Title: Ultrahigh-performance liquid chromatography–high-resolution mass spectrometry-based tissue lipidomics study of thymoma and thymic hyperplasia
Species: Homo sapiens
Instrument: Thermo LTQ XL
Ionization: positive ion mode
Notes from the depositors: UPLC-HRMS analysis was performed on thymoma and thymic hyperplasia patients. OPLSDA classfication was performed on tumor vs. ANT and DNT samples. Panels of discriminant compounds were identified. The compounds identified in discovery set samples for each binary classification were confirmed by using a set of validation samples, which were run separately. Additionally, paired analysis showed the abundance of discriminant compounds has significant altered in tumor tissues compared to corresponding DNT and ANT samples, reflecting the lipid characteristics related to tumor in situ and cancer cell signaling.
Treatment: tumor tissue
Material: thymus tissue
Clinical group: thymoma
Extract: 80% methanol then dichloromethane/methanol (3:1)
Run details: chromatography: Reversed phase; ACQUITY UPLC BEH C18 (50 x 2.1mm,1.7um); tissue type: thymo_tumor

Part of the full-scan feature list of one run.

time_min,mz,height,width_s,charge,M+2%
16.11,818.767,1.1e4,11,-,-
16.13,823.677,3.1e4,7,1,-
16.13,839.652,2.8e4,7,1,-
16.13,102.310,2.1e4,6,-,-
16.13,882.750,1.9e4,18,1,16
16.13,778.691,1.6e4,23,-,-
16.13,996.800,1.5e4,8,1,-
16.13,895.782,1.3e4,5,-,-
16.13,429.391,1.1e4,21,-,-
16.14,970.784,3.2e4,8,1,-
16.14,821.725,1.3e4,4,-,-
16.16,163.227,4.8e4,6,-,-
16.16,384.336,3.2e4,20,-,-
16.16,894.811,1.5e4,14,-,-
16.16,384.329,1.3e4,14,-,-
16.16,866.782,1.3e4,10,-,-
16.17,849.694,3.4e4,11,1,-
16.17,865.668,3.1e4,6,1,-
16.17,920.826,2.0e4,22,-,-
16.17,754.691,2.0e4,18,-,-
16.17,779.694,1.3e4,20,-,-
16.20,870.717,3.0e4,12,-,-
16.20,200.164,2.0e4,5,-,-
16.20,940.797,1.3e4,9,1,-
16.22,102.757,5.4e4,13,-,-
16.22,102.869,2.6e4,9,-,-
16.22,224.196,1.5e4,9,-,-
16.22,1071.350,1.1e4,9,-,-
16.22,938.816,1.1e4,16,1,-
16.22,871.820,1.0e4,7,-,-
16.22,938.791,1.0e4,13,1,-
16.23,901.724,1.0e5,14,1,-
16.23,891.683,6.0e4,14,1,20
16.23,892.796,4.7e4,18,1,-
16.23,198.295,2.7e4,12,-,-
16.23,927.809,2.5e4,12,1,-
16.23,217.692,1.0e4,10,-,-
16.23,800.646,1.0e4,10,-,-
16.23,819.754,1.0e4,10,-,-
16.25,875.710,6.7e4,13,1,24
16.25,896.716,2.3e4,10,1,-
16.25,1068.347,2.1e4,10,1,64
16.25,896.842,2.0e4,7,1,-
16.25,200.162,1.9e4,7,-,-
16.25,925.830,1.8e4,9,-,-
16.25,941.698,1.2e4,12,-,-
16.25,921.828,1.1e4,22,-,-
16.26,102.421,2.4e4,4,-,-
16.26,870.700,1.9e4,9,1,-
16.26,914.780,1.1e4,13,1,-
16.28,755.695,1.4e4,19,-,-
16.29,804.779,2.4e4,7,1,-
16.29,429.377,1.1e4,17,-,-
16.29,700.626,1.0e4,16,-,-
16.31,780.707,7.0e4,15,1,-
16.31,972.799,2.9e4,20,-,-
16.31,429.369,1.6e4,13,-,-
16.34,832.739,6.8e4,12,1,11
16.36,884.771,9.9e4,9,1,-
16.36,806.724,9.4e4,12,1,8
16.36,228.196,5.0e4,158,-,-
16.36,768.692,2.0e4,19,1,-
16.36,998.816,1.1e4,7,1,-
16.37,976.831,2.4e4,7,-,-
16.37,973.803,2.4e4,19,-,-
16.37,388.393,1.3e4,33,-,-
16.37,897.825,1.2e4,4,-,-
16.37,870.804,1.1e4,6,-,-
16.39,102.534,8.6e4,6,-,-
16.39,102.645,5.0e4,6,-,-
16.39,163.228,2.8e4,6,-,-
16.39,927.739,1.9e4,7,1,35
16.40,974.816,3.0e4,30,-,-
16.40,943.714,2.3e4,6,1,26
16.42,799.678,2.1e4,5,-,-
16.42,429.382,1.2e4,8,-,-
16.43,768.707,8.5e4,9,1,13
16.43,841.667,2.0e4,5,1,-
16.45,851.710,5.6e4,13,-,-
16.45,867.684,3.2e4,6,1,-
16.45,825.694,2.5e4,12,1,-
16.46,1143.367,1.2e4,10,1,-
16.46,1187.048,1.1e4,5,-,-
16.48,898.833,9.8e4,7,1,-
16.48,872.840,8.0e4,9,1,16
16.48,898.855,4.8e4,9,1,-
16.48,823.747,4.6e4,7,-,-
16.48,873.717,3.9e4,3,-,-
16.48,898.708,3.5e4,9,1,-
16.48,898.896,2.4e4,6,-,-
16.48,873.880,2.3e4,4,-,-
16.48,874.736,2.2e4,4,-,-
16.48,872.609,1.7e4,8,3,-
16.48,898.670,1.5e4,13,1,-
16.48,873.928,1.2e4,7,-,-
16.49,384.333,2.5e4,12,1,-
16.49,881.763,1.9e4,5,-,-
16.49,873.023,1.7e4,8,2,-
16.49,338.329,1.6e4,11,-,-
16.49,899.692,1.6e4,12,-,-
16.49,221.412,1.2e4,7,-,-
16.49,198.374,1.2e4,12,-,-
16.49,211.692,1.0e4,11,-,-
16.51,903.739,1.1e5,15,1,-
16.51,198.293,5.2e4,8,-,-
16.51,873.858,4.9e4,6,-,-
16.51,899.849,4.4e4,5,-,-
16.51,218.196,4.1e4,12,2,-
16.51,901.826,4.0e4,15,-,-
16.51,200.163,3.9e4,6,-,-
16.51,852.713,2.9e4,13,-,-
16.51,224.700,2.8e4,12,-,-
16.51,873.006,2.0e4,9,-,-
16.51,872.522,1.9e4,10,2,-
16.51,916.795,1.8e4,12,1,-
16.51,942.809,1.7e4,11,-,-
16.51,224.950,1.5e4,11,-,-
16.51,384.322,1.2e4,22,-,-
16.51,198.212,1.1e4,25,-,-
16.52,873.807,9.4e4,12,-,-
16.52,919.713,9.4e4,15,1,26
16.52,218.446,2.0e4,12,-,-
16.52,273.494,1.8e4,9,-,-
16.52,899.681,1.7e4,4,-,-
16.52,899.871,1.4e4,13,-,-
16.52,846.808,1.4e4,9,-,-
16.52,1043.838,1.4e4,13,1,-
16.52,914.788,1.3e4,11,-,-
16.52,618.332,1.1e4,6,-,-
16.52,218.321,1.0e4,8,-,-
16.54,898.749,9.1e4,7,1,28
16.54,872.714,7.6e4,8,1,22
16.54,898.729,5.4e4,9,1,-
16.54,384.337,3.6e4,37,1,-
16.54,102.533,3.3e4,6,-,-
16.54,872.597,2.9e4,6,3,-
16.54,384.361,2.8e4,9,-,-
16.54,846.720,2.7e4,4,-,-
16.54,855.743,2.2e4,10,1,41
16.54,848.785,2.0e4,4,-,-
16.54,911.790,1.8e4,4,-,-
16.54,873.062,1.7e4,4,-,-
16.54,910.784,1.7e4,12,-,-
16.54,873.598,1.6e4,6,-,-
16.54,873.640,1.6e4,10,-,-
16.54,1136.901,1.4e4,10,1,-
16.54,873.582,1.3e4,7,-,-
16.55,872.896,3.1e4,12,1,-
16.55,200.161,3.1e4,4,-,-
16.55,850.765,1.4e4,11,-,-
16.55,873.614,1.2e4,10,3,-
16.55,882.760,1.2e4,10,-,-
16.55,872.533,1.1e4,10,2,-
16.57,975.818,2.2e4,12,-,-
16.57,873.869,1.2e4,6,-,-
16.57,428.384,1.1e4,41,-,-
16.58,873.692,2.0e4,5,-,-
16.58,265.196,1.1e4,23,-,-
16.60,102.981,3.6e4,15,-,-
16.61,784.730,1.1e4,7,-,-
16.61,872.935,1.1e4,4,-,-
16.63,836.773,2.8e4,7,-,-
16.63,429.391,2.1e4,26,-,-
16.64,782.723,5.0e4,13,-,-
16.64,115.123,1.4e4,11,-,-
16.64,940.830,1.4e4,7,1,-
16.64,708.510,1.1e4,10,-,-
16.66,914.816,3.5e4,9,1,-
16.66,912.799,3.2e4,11,1,-
16.67,102.757,8.6e4,9,-,-
16.67,102.869,4.9e4,7,-,-
16.67,976.832,2.6e4,12,1,-
16.67,929.755,2.0e4,6,1,-
16.67,945.731,1.8e4,5,1,-
16.67,979.851,1.4e4,11,1,-
16.69,121.124,1.6e4,15,-,-
16.69,837.776,1.2e4,10,-,-
16.70,783.726,2.6e4,13,-,-
16.72,872.822,1.8e4,4,-,-
16.72,855.734,1.6e4,5,-,-
16.73,198.294,3.7e4,14,-,-
16.73,827.710,2.1e4,7,1,-
16.73,870.704,1.6e4,19,-,-
16.73,843.686,1.2e4,17,-,-
16.75,874.660,4.0e4,12,1,-
16.75,905.775,2.0e4,8,-,-
16.76,880.743,1.1e5,16,-,-
16.76,849.806,3.4e4,13,-,-
16.76,428.336,2.4e4,71,-,-
16.76,273.494,2.2e4,12,-,-
16.76,918.810,2.0e4,14,-,-
16.76,916.806,1.6e4,8,-,-
16.76,120.044,1.5e4,26,-,-
16.76,901.678,1.4e4,5,-,-
16.76,875.148,1.4e4,5,2,-
16.76,618.338,1.4e4,5,-,-
16.76,900.678,1.3e4,12,-,-
16.76,339.333,1.3e4,17,-,-
16.78,218.700,5.9e4,10,-,-
16.78,903.840,5.4e4,12,-,-
